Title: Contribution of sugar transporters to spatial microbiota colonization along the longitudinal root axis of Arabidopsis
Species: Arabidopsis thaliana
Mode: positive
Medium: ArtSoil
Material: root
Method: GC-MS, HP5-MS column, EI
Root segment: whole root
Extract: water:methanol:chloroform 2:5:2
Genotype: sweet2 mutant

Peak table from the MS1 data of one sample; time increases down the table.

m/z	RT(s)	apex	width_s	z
103.0	986	5.3e3	3	-
89.0	986	2.0e3	2	-
157.0	986	3.3e3	2	-
262.0	986	2.4e3	2	-
97.0	986	2.1e3	3	-
218.1	986	2.5e3	3	-
229.0	986	1.9e3	2	-
327.3	987	1.2e4	2	1
217.1	987	7.8e3	3	-
83.0	987	1.7e3	2	-
357.1	988	2.2e3	2	-
292.1	988	1.7e3	2	-
290.1	989	5.5e3	2	1
305.1	989	1.6e3	5	-
301.0	990	2.2e3	2	1
202.0	990	2.1e3	2	-
316.1	990	6.4e3	2	1
364.1	990	1.6e3	2	1
204.0	993	2.5e3	3	-
83.0	995	1.9e3	2	-
97.0	995	2.6e3	2	-
157.1	996	6.6e3	2	1
126.0	996	4.5e3	3	-
155.1	996	3.0e3	2	-
111.0	996	1.8e3	2	-
229.1	996	1.8e3	2	-
247.1	996	1.7e3	2	1
139.0	996	2.9e3	2	-
205.1	998	3.6e3	4	-
319.1	999	5.7e3	2	1
295.0	1001	1.8e3	2	1
221.0	1001	3.3e3	2	-
126.0	1002	6.4e3	3	-
155.1	1002	4.0e3	2	-
83.0	1002	2.8e3	3	-
247.1	1002	1.8e3	2	-
125.1	1002	1.6e3	2	-
157.1	1002	8.6e3	3	1
231.1	1002	1.7e3	3	-
139.1	1002	4.2e3	3	1
97.1	1002	3.9e3	3	-
229.1	1002	3.0e3	3	1
111.1	1002	2.6e3	3	-
96.0	1002	1.8e3	4	-
215.1	1002	1.7e3	3	-
218.0	1004	2.0e3	4	-
221.0	1007	2.0e3	3	-
82.0	1012	3.6e3	2	-
155.1	1012	3.6e3	2	-
68.1	1012	2.7e3	2	-
139.1	1012	2.4e3	2	-
164.1	1012	2.2e3	1	-
136.1	1012	2.1e3	2	-
111.0	1012	2.0e3	4	-
81.1	1012	7.7e3	2	-
157.1	1012	7.2e3	2	1
67.0	1012	6.1e3	2	-
96.0	1012	4.8e3	6	-
262.2	1012	4.5e3	2	1
150.0	1012	4.0e3	2	-
97.0	1012	3.8e3	4	-
83.1	1012	3.7e3	4	-
109.1	1012	3.7e3	2	-
135.0	1012	3.3e3	2	-
229.1	1012	3.1e3	2	-
178.1	1012	2.9e3	1	-
110.1	1012	2.5e3	2	-
220.1	1012	2.0e3	2	-
123.0	1012	1.8e3	6	-
337.2	1012	9.9e3	1	1
124.0	1012	1.7e3	2	-
132.0	1013	3.3e3	6	-
264.2	1013	2.1e3	2	-
117.0	1014	1.2e4	6	1
339.2	1014	1.1e4	2	1
129.0	1014	9.1e3	6	-
145.0	1014	5.6e3	4	-
98.0	1014	2.6e3	3	-
222.2	1014	2.3e3	2	-
243.0	1014	2.2e3	3	-
185.0	1014	2.2e3	5	-
199.0	1014	2.1e3	3	-
180.1	1014	1.6e3	2	-
84.0	1014	2.8e3	6	-
130.0	1014	2.4e3	6	-
257.0	1014	2.3e3	2	-
262.2	1015	2.6e3	2	-
160.1	1015	2.6e3	2	-
173.0	1015	1.7e3	5	-
163.0	1015	1.6e3	2	-
337.2	1015	3.3e3	2	1
94.0	1015	3.0e3	3	-
136.0	1015	2.1e3	2	-
95.1	1015	6.8e3	3	-
93.0	1015	5.2e3	2	-
121.1	1015	3.7e3	2	-
107.1	1015	3.3e3	2	-
108.0	1015	4.1e3	2	-
335.2	1015	3.5e3	1	1
91.0	1015	3.3e3	3	-
122.1	1015	1.6e3	3	-
80.1	1015	4.3e3	3	-
299.0	1015	1.9e3	2	1
146.1	1015	1.8e3	2	-
101.0	1016	3.0e3	3	-
357.1	1016	2.3e3	2	-
116.0	1016	1.9e3	6	-
222.1	1016	1.8e3	2	-
339.3	1016	8.6e3	2	1
264.1	1016	2.0e3	2	-
337.2	1018	2.4e3	2	1
202.0	1018	1.6e3	2	-
218.1	1018	2.9e3	5	-
189.0	1018	2.7e3	2	-
305.1	1018	2.2e3	2	-
336.1	1018	1.7e3	2	-
277.1	1018	1.6e3	2	-
217.1	1018	8.3e3	3	-
262.1	1018	3.3e3	2	-
364.1	1018	3.3e3	2	-
221.0	1018	2.1e3	3	-
393.1	1018	2.0e3	2	-
365.1	1018	1.7e3	2	1
394.1	1018	2.9e3	2	1
372.2	1020	4.8e3	2	1
171.0	1020	2.0e3	4	-
121.1	1023	6.3e3	2	1
82.1	1023	5.4e3	2	-
101.0	1023	5.1e3	2	-
189.0	1023	2.6e3	5	-
72.1	1023	1.3e4	2	-
84.1	1023	1.3e4	2	-
85.1	1023	1.3e4	2	-
241.1	1023	1.2e4	1	-
215.1	1023	1.1e4	2	-
105.0	1023	1.1e4	2	-
89.0	1023	1.0e4	2	-
99.1	1023	1.0e4	2	-
61.0	1023	9.9e3	2	1
188.1	1023	9.9e3	2	-
70.1	1023	9.7e3	2	-
112.1	1023	9.6e3	2	-
173.1	1023	7.3e3	2	-
199.1	1023	7.0e3	2	1
311.2	1023	6.4e3	1	-
93.0	1023	6.3e3	2	-
96.0	1023	5.8e3	2	-
285.2	1023	5.6e3	1	-
355.3	1023	5.3e3	2	-
107.0	1023	5.2e3	2	-
115.0	1023	4.8e3	2	-
213.1	1023	4.5e3	2	-
339.3	1023	4.3e3	2	-
113.0	1023	3.9e3	2	-
87.0	1023	3.8e3	2	-
86.0	1023	3.4e3	2	-
139.1	1023	3.3e3	2	-
168.1	1023	3.2e3	2	-
167.1	1023	2.5e3	2	-
312.2	1023	2.3e3	2	-
88.0	1023	2.3e3	2	-
266.2	1023	2.2e3	1	-
163.0	1023	1.8e3	2	-
177.0	1023	1.8e3	2	-
271.2	1023	1.3e4	2	1
109.1	1023	1.1e4	2	-
327.2	1023	9.0e3	1	1
135.1	1023	8.5e3	2	-
229.1	1023	6.9e3	2	-
174.1	1023	5.8e3	2	-
154.1	1023	5.7e3	2	-
223.2	1023	5.5e3	2	-
125.1	1023	5.5e3	2	-
157.0	1023	5.4e3	2	-
283.2	1023	4.9e3	2	1
123.1	1023	4.8e3	2	-
269.2	1023	4.5e3	2	-
68.1	1023	4.2e3	2	-
91.0	1023	3.8e3	2	-
210.2	1023	3.7e3	2	-
216.1	1023	3.4e3	2	-
140.1	1023	2.8e3	2	-
110.1	1023	2.5e3	2	-
175.0	1023	2.3e3	3	-
219.1	1023	2.3e3	3	-
224.1	1023	2.0e3	2	-
237.1	1023	2.0e3	2	-
286.1	1023	1.9e3	2	-
105.9	1023	1.9e3	7	-
90.0	1023	1.8e3	2	-
137.0	1023	1.8e3	2	-
124.0	1023	1.7e3	2	-
136.0	1023	1.7e3	2	-
291.1	1025	1.9e3	2	-
190.0	1025	1.8e3	4	-
153.0	1025	3.0e3	2	-
333.1	1025	1.7e3	3	-
151.0	1025	1.6e3	6	-
398.1	1026	1.1e4	2	1
217.1	1026	1.1e4	3	-
270.1	1026	7.9e3	2	-
204.1	1026	7.6e3	3	-
239.0	1026	6.9e3	2	-
305.1	1026	6.1e3	2	-
181.0	1026	4.3e3	2	-
225.0	1026	4.1e3	2	-
373.1	1026	4.1e3	2	1
387.1	1026	4.1e3	2	-
142.0	1026	3.3e3	3	-
245.0	1026	3.2e3	3	-
367.0	1026	2.6e3	2	1
226.0	1026	2.6e3	2	-
231.1	1026	2.3e3	4	-
434.2	1026	2.1e3	2	-
280.0	1026	1.8e3	2	-
388.1	1026	1.8e3	2	-
469.1	1026	1.6e3	2	-
422.1	1026	1.1e4	2	1
255.1	1026	9.9e3	2	1
587.3	1026	9.6e3	2	1
344.1	1026	8.6e3	2	-
318.1	1026	7.5e3	2	1
230.1	1026	6.6e3	3	-
370.1	1026	4.7e3	2	-
497.2	1026	4.0e3	2	1
308.0	1026	3.8e3	2	1
432.2	1026	3.3e3	2	-
389.1	1026	3.1e3	2	1
306.1	1026	2.8e3	2	-
371.1	1026	2.6e3	2	-
205.1	1026	2.5e3	4	-
383.1	1026	2.5e3	2	1
221.0	1026	2.4e3	4	-
240.0	1026	2.0e3	2	-
197.0	1026	1.9e3	3	-
332.1	1026	1.9e3	3	-
267.0	1026	1.7e3	3	-
369.1	1026	8.7e3	2	-
345.1	1026	7.1e3	2	-
407.1	1026	4.9e3	2	1
394.1	1026	4.5e3	2	1
169.0	1026	4.1e3	2	-
433.2	1026	3.7e3	2	-
331.1	1026	2.2e3	4	-
209.0	1026	2.2e3	6	-
346.1	1027	2.8e3	3	-
158.0	1027	2.1e3	2	-
141.0	1027	2.1e3	3	-
167.0	1027	1.9e3	2	-
100.1	1027	8.0e3	1	-
244.1	1027	6.4e3	3	-
218.0	1027	5.6e3	4	-
115.0	1027	5.5e3	2	-
155.0	1027	5.3e3	3	-
210.1	1027	5.1e3	2	-
297.1	1027	4.8e3	1	1
274.1	1027	4.4e3	1	-
426.2	1027	3.9e3	2	1
216.1	1027	3.7e3	2	-
258.1	1027	2.5e3	2	-
253.0	1027	2.5e3	4	-
102.0	1027	2.2e3	2	-
531.2	1027	2.0e3	2	1
232.0	1027	1.9e3	3	-
140.0	1027	1.7e3	2	-
170.0	1027	1.7e3	3	-
182.0	1027	1.7e3	3	-
275.1	1027	1.7e3	2	-
157.1	1027	4.7e3	2	-
259.1	1027	4.5e3	2	-
324.1	1027	4.4e3	2	-
516.3	1027	3.8e3	2	-
154.0	1027	3.8e3	2	-
488.3	1027	3.7e3	1	1
188.0	1027	3.2e3	2	-
139.0	1027	3.0e3	2	-
195.0	1027	2.6e3	3	-
114.0	1027	2.5e3	2	-
517.3	1027	2.1e3	2	1
172.0	1027	2.0e3	2	-
347.1	1027	1.8e3	3	-
252.1	1027	1.7e3	2	-
179.0	1028	2.2e3	2	-
89.0	1031	1.9e3	4	-
395.1	1031	1.7e3	2	-
365.1	1032	2.3e3	2	-
277.0	1032	1.7e3	2	-
103.0	1032	1.2e4	2	1
334.1	1032	8.6e3	2	-
335.1	1032	4.8e3	2	1
172.1	1032	4.5e3	2	-
189.0	1032	3.0e3	2	-
305.1	1032	3.0e3	2	-
393.2	1032	2.3e3	2	-
235.0	1032	1.7e3	2	-
306.1	1032	1.6e3	2	-
394.2	1032	4.5e3	2	-
364.1	1032	2.4e3	2	-
173.0	1032	2.3e3	2	-
81.0	1033	2.7e3	2	-
331.1	1033	1.9e3	3	-
253.0	1036	2.4e3	3	-
295.1	1037	2.8e3	2	-
266.9	1037	2.0e3	2	-
429.1	1037	1.4e4	2	1
355.1	1037	1.3e4	2	1
221.1	1037	1.0e4	2	1
281.0	1037	9.6e3	2	1
431.1	1037	4.3e3	2	1
341.0	1037	3.9e3	2	-
401.0	1037	2.0e3	2	-
415.0	1037	2.0e3	1	1
326.9	1037	1.6e3	2	1
342.0	1037	1.6e3	2	-
152.1	1039	2.4e3	2	-
123.0	1039	1.6e3	2	-
284.1	1040	5.6e3	2	1
70.0	1040	2.7e3	2	-
169.0	1042	2.1e3	1	-
361.2	1043	4.7e3	2	1
331.1	1043	2.5e3	2	-
218.1	1043	1.4e4	2	1
368.1	1043	1.6e3	2	-
117.0	1043	7.7e3	2	-
116.0	1043	4.0e3	2	-
101.0	1043	2.1e3	2	-
100.0	1043	1.6e3	2	-
118.0	1043	1.6e3	2	-
161.0	1044	2.3e3	2	1
393.1	1053	2.8e3	1	1
334.1	1053	1.7e3	1	1
203.1	1054	5.2e3	2	-
216.1	1054	1.6e3	1	-
98.0	1055	3.1e3	2	-
319.1	1057	2.8e3	3	1
205.1	1057	2.5e3	4	-
342.1	1057	1.6e3	2	-
290.1	1058	6.9e3	3	1
221.0	1062	3.5e3	2	-
203.0	1066	2.3e3	2	-
355.2	1067	1.9e3	2	1
204.1	1068	5.3e3	3	-
217.1	1069	1.1e4	3	-
315.1	1069	1.3e4	2	1
459.1	1069	1.8e3	2	-
116.0	1069	1.6e3	3	-
299.0	1070	9.4e3	2	1
218.1	1070	3.5e3	3	-
357.1	1070	2.5e3	2	-
387.1	1070	4.3e3	2	1
247.1	1070	2.7e3	2	-
203.0	1071	2.2e3	4	-
66.9	1073	1.7e3	92	-
217.1	1075	1.4e4	2	1
357.1	1075	1.0e4	2	1
160.1	1075	9.2e3	2	-
103.0	1075	4.9e3	3	-
101.0	1075	3.9e3	2	-
116.0	1075	3.6e3	2	-
186.0	1075	3.0e3	2	1
189.0	1075	2.5e3	2	-
230.1	1075	2.3e3	2	-
143.0	1075	2.0e3	2	-
158.0	1075	1.8e3	2	-
163.0	1075	1.7e3	2	-
247.1	1075	1.4e4	2	1
315.1	1075	1.0e4	2	1
129.0	1075	9.7e3	2	-
133.0	1075	7.1e3	2	-
157.0	1075	6.5e3	2	-
191.0	1075	6.1e3	2	1
314.1	1075	5.1e3	2	-
204.1	1075	5.1e3	2	-
161.0	1075	5.0e3	2	1
471.1	1075	4.0e3	2	1
331.1	1075	3.5e3	2	-
130.0	1075	3.4e3	2	-
211.0	1075	2.4e3	2	-
283.0	1075	2.3e3	2	-
89.0	1075	2.3e3	3	-
203.0	1075	2.2e3	2	-
231.1	1075	2.1e3	2	-
72.0	1075	1.8e3	4	-
407.1	1075	1.7e3	2	1
286.0	1075	1.7e3	2	-
228.1	1075	1.6e3	2	-
205.0	1075	2.3e3	3	-
104.9	1075	2.0e3	3	-
285.2	1081	2.6e3	2	1
267.1	1081	1.8e3	3	-
205.0	1081	2.1e3	3	-
417.1	1081	1.8e3	2	1
245.0	1081	1.7e3	2	-
315.1	1083	3.4e3	3	1
299.1	1083	7.4e3	2	1
387.1	1083	6.2e3	2	1
247.1	1083	3.5e3	2	1
357.0	1083	2.4e3	2	1
217.1	1091	9.5e3	2	-
204.1	1091	6.0e3	2	-
